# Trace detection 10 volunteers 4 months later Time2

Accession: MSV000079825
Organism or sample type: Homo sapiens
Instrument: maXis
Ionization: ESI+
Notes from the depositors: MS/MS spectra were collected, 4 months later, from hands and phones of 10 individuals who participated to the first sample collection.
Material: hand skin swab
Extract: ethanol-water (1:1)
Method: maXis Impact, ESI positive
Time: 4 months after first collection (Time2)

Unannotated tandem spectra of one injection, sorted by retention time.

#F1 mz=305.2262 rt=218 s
83.085 / 136
95.088 / 170
107.084 / 163
121.879 / 136
125.099 / 131
126.105 / 151
127.112 / 139
136.986 / 156
137.058 / 190
137.096 / 178
137.135 / 139
149.138 / 146
151.112 / 161
154.125 / 134
161.129 / 134
163.136 / 141
167.067 / 129
169.118 / 161
189.087 / 146
191.137 / 156
191.186 / 250
195.138 / 165
198.166 / 148
211.172 / 175
215.176 / 129
218.085 / 163
225.148 / 134
233.189 / 287
234.183 / 153
251.201 / 1000
252.201 / 134
268.102 / 141
269.213 / 589
270.212 / 328
283.117 / 146
285.147 / 173

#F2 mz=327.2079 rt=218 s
91.054 / 540
95.046 / 405
95.083 / 476
105.072 / 540
119.082 / 461
126.105 / 524
133.066 / 445
135.073 / 429
153.020 / 548
153.097 / 595
167.013 / 524
175.044 / 413
175.110 / 508
185.044 / 421
201.089 / 524
209.152 / 484
211.079 / 413
215.161 / 468
216.146 / 500
224.089 / 476
239.085 / 484
239.131 / 548
243.162 / 461
251.036 / 524
259.087 / 484
262.226 / 540
263.133 / 437
271.072 / 476
273.180 / 413
277.125 / 421
291.161 / 564
293.178 / 500
308.248 / 421
312.150 / 437
325.165 / 1000
325.193 / 500

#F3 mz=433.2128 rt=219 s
91.059 / 85
107.048 / 706
115.040 / 87
129.067 / 117
131.050 / 270
133.066 / 121
147.080 / 121
149.060 / 126
157.062 / 128
159.073 / 118
169.963 / 82
171.082 / 89
173.060 / 116
173.097 / 211
175.110 / 121
176.030 / 85
182.106 / 84
185.054 / 129
187.113 / 222
189.128 / 123
195.079 / 120
203.070 / 240
213.125 / 139
267.148 / 104
283.172 / 100
299.147 / 107
307.131 / 85
307.169 / 1000
308.176 / 278
319.169 / 208
349.177 / 259
350.178 / 108
361.181 / 418
362.189 / 176
379.188 / 125
433.217 / 214

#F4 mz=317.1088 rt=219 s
85.027 / 98
98.974 / 84
107.048 / 180
108.048 / 91
124.996 / 89
130.125 / 84
147.077 / 99
149.063 / 101
155.066 / 84
158.994 / 91
167.087 / 91
176.031 / 86
183.116 / 131
185.039 / 283
189.132 / 164
194.042 / 119
199.047 / 88
201.006 / 235
206.999 / 93
219.014 / 99
226.092 / 91
231.019 / 106
235.135 / 94
244.096 / 106
249.024 / 101
251.093 / 185
257.088 / 93
260.100 / 261
279.133 / 88
283.174 / 127
291.037 / 177
293.089 / 86
300.219 / 89
309.043 / 116
315.184 / 88
317.113 / 1000

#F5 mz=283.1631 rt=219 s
97.071 / 52
107.048 / 1000
113.093 / 59
117.060 / 50
127.109 / 49
133.062 / 67
134.066 / 52
143.098 / 63
153.087 / 66
161.056 / 55
176.125 / 59
184.074 / 59
187.140 / 59
189.126 / 212
190.128 / 133
193.081 / 50
197.056 / 79
197.831 / 63
198.083 / 52
212.081 / 55
223.074 / 59
223.151 / 52
225.115 / 56
233.070 / 56
241.139 / 52
259.176 / 80
261.073 / 78
261.134 / 55
262.084 / 59
264.098 / 54
264.192 / 56
265.167 / 70
267.877 / 52
275.140 / 53
279.136 / 71
281.175 / 50

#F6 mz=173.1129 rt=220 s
89.023 / 236
91.057 / 189
93.069 / 175
95.087 / 306
96.091 / 125
109.101 / 199
113.098 / 613
114.099 / 205
119.082 / 71
122.021 / 162
124.010 / 259
132.014 / 155
133.020 / 195
137.093 / 1000
139.006 / 101
139.058 / 182
145.065 / 185
150.015 / 481
150.075 / 158
153.997 / 138
154.088 / 185
155.106 / 259
157.090 / 266
162.055 / 151
169.193 / 84
173.117 / 178

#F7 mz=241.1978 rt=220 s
81.062 / 591
95.087 / 675
96.093 / 699
107.068 / 578
107.086 / 615
123.114 / 458
123.132 / 952
124.086 / 458
125.063 / 506
125.090 / 675
133.105 / 723
135.041 / 711
139.076 / 651
139.109 / 880
150.046 / 711
150.068 / 747
155.016 / 567
177.125 / 627
183.097 / 446
188.048 / 1000
193.087 / 578
195.061 / 470
195.102 / 470
198.038 / 530
199.098 / 964
200.085 / 687
202.089 / 819
207.993 / 615
211.105 / 916
220.106 / 796
221.093 / 530
223.166 / 603
225.116 / 578
227.099 / 542
229.107 / 747
233.113 / 940

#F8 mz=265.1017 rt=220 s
130.037 / 93
137.058 / 90
137.091 / 95
145.065 / 199
147.074 / 93
154.056 / 100
155.075 / 87
156.057 / 112
157.064 / 88
173.059 / 636
174.060 / 122
177.000 / 93
185.052 / 100
187.061 / 93
190.062 / 332
191.067 / 156
195.089 / 96
203.077 / 103
203.137 / 88
204.068 / 96
204.114 / 90
205.086 / 1000
205.123 / 88
206.086 / 96
217.085 / 291
218.090 / 124
219.103 / 93
220.067 / 85
220.102 / 106
227.117 / 120
235.100 / 135
236.103 / 87
237.070 / 91
249.146 / 100
256.096 / 91
265.106 / 116

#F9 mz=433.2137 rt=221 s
105.071 / 142
107.049 / 464
121.066 / 157
125.103 / 100
131.048 / 327
134.062 / 118
137.053 / 98
143.081 / 115
157.064 / 106
173.059 / 220
173.095 / 238
187.111 / 411
213.126 / 188
235.138 / 111
245.139 / 277
250.125 / 159
307.167 / 1000
308.174 / 135
323.202 / 153
325.181 / 122
334.171 / 117
349.183 / 111
354.664 / 106
360.229 / 112
361.179 / 458
361.231 / 106
362.139 / 100
362.187 / 142
379.188 / 226
380.188 / 223
415.139 / 106
415.232 / 123
417.225 / 179
431.229 / 270
433.210 / 230
433.219 / 213

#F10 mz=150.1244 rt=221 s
88.012 / 26
90.973 / 22
93.072 / 34
105.034 / 29
122.096 / 34
126.040 / 24
128.045 / 29
132.005 / 102
134.099 / 28
135.104 / 65
139.015 / 28
146.033 / 26
150.127 / 1000

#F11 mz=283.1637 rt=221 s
95.089 / 334
99.077 / 148
101.094 / 151
107.048 / 1000
123.079 / 127
133.064 / 124
147.084 / 119
161.096 / 167
165.094 / 121
171.137 / 132
175.112 / 121
177.130 / 202
182.070 / 172
189.124 / 307
205.087 / 159
211.069 / 140
223.089 / 154
225.113 / 154
237.043 / 194
247.247 / 132
251.068 / 210
251.096 / 148
252.090 / 121
252.112 / 151
253.108 / 154
254.116 / 132
261.121 / 148
265.157 / 132
267.092 / 151
267.167 / 119
267.196 / 137
273.113 / 199
275.048 / 119
281.166 / 205
281.204 / 129
283.166 / 596

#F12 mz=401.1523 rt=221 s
97.059 / 434
139.036 / 279
143.071 / 301
151.079 / 270
167.074 / 429
179.082 / 292
182.046 / 279
197.134 / 288
203.063 / 274
211.095 / 314
217.087 / 1000
218.096 / 363
221.069 / 305
240.160 / 301
245.134 / 394
247.095 / 566
259.086 / 274
267.178 / 279
289.072 / 296
293.078 / 372
295.092 / 310
299.113 / 292
299.150 / 403
310.085 / 310
316.105 / 270
317.109 / 496
330.096 / 438
343.656 / 372
351.126 / 305
353.121 / 279
365.107 / 274
374.133 / 301
381.230 / 270
383.150 / 526
399.199 / 460
399.232 / 473
